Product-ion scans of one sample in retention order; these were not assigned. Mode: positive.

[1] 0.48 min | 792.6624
119.087 = 2.9, 130.167 = 5.8, 212.846 = 2.9, 219.183 = 100.0, 242.094 = 2.9, 264.068 = 2.9, 351.279 = 11.7, 513.405 = 5.8, 569.462 = 18.3, 574.497 = 5.8
577.539 = 8.8, 704.610 = 5.8, 731.444 = 14.6, 792.663 = 68.7

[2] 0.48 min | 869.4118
91.063 = 0.6, 119.092 = 3.0, 219.183 = 0.8, 341.157 = 1.0, 365.239 = 1.0, 395.249 = 1.9, 459.227 = 1.9, 633.234 = 1.0, 673.287 = 1.0, 751.315 = 5.2
791.358 = 1.7, 792.659 = 1.0, 866.720 = 0.8, 869.416 = 100.0

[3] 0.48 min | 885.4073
767.324 = 3.3, 807.354 = 1.5, 869.407 = 10.0, 885.405 = 100.0

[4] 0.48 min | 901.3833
217.020 = 1.9, 514.953 = 1.9, 767.324 = 3.9, 783.290 = 3.9, 807.354 = 3.9, 823.326 = 1.9, 860.323 = 1.9, 870.406 = 1.9, 882.605 = 1.9, 885.409 = 100.0
901.380 = 57.8

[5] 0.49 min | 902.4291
767.332 = 1.1, 807.350 = 1.4, 885.405 = 100.0

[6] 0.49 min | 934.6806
471.261 = 4.4, 527.318 = 7.3, 581.260 = 4.4, 583.397 = 4.4, 637.329 = 4.4, 639.466 = 4.4, 693.385 = 19.7, 731.463 = 5.8, 749.463 = 65.8, 805.510 = 15.2
861.585 = 7.3, 885.418 = 100.0, 902.397 = 10.5, 934.677 = 89.3

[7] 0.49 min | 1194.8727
389.928 = 1.4, 476.146 = 1.4, 619.286 = 1.4, 675.374 = 1.4, 693.407 = 1.4, 731.436 = 2.8, 749.456 = 4.3, 785.372 = 2.1, 805.538 = 2.1, 841.454 = 2.1
897.515 = 2.1, 934.694 = 5.0, 953.573 = 3.5, 1194.875 = 100.0

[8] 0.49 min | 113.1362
41.037 = 100.0, 41.961 = 42.8, 43.018 = 50.0, 43.973 = 42.8, 45.934 = 42.8, 47.019 = 42.8, 47.959 = 42.8, 48.913 = 42.8, 49.962 = 42.8, 57.066 = 42.8
58.033 = 42.8, 61.997 = 42.8, 64.886 = 42.8, 69.006 = 42.8

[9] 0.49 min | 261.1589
48.981 = 100.0, 93.070 = 100.0, 111.058 = 100.0, 113.107 = 100.0, 126.887 = 100.0, 135.056 = 100.0, 148.997 = 100.0, 153.068 = 100.0, 158.030 = 100.0, 169.071 = 100.0
172.007 = 100.0, 188.993 = 100.0, 202.174 = 100.0, 207.893 = 100.0

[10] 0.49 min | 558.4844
57.072 = 6.1, 71.089 = 7.2, 149.028 = 100.0, 167.041 = 3.2, 558.485 = 10.6

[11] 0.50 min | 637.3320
292.218 = 0.9, 295.127 = 1.3, 311.264 = 0.9, 337.045 = 0.9, 393.103 = 2.9, 419.262 = 0.9, 469.146 = 1.3, 525.206 = 8.3, 557.449 = 0.9, 558.485 = 17.7
579.496 = 0.9, 581.267 = 79.8, 609.497 = 0.9, 637.336 = 100.0

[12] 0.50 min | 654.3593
393.098 = 1.4, 525.216 = 2.3, 581.270 = 33.5, 637.336 = 100.0

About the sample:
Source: Homo sapiens
Instrument: ABI Sciex 6600 TripleTOF
Genotype: YEATS8 knockdown
Strain: MCF-7
Material: breast cancer cells
Run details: sample source: MCF-7 cell; chromatography: Reversed phase; ACQUITY UPLC BEH Amide (100 x 2.1mm,1.7um)
Study: Untargeted metabolomic profile in control and YEATS4 knockdown MCF-7 cells
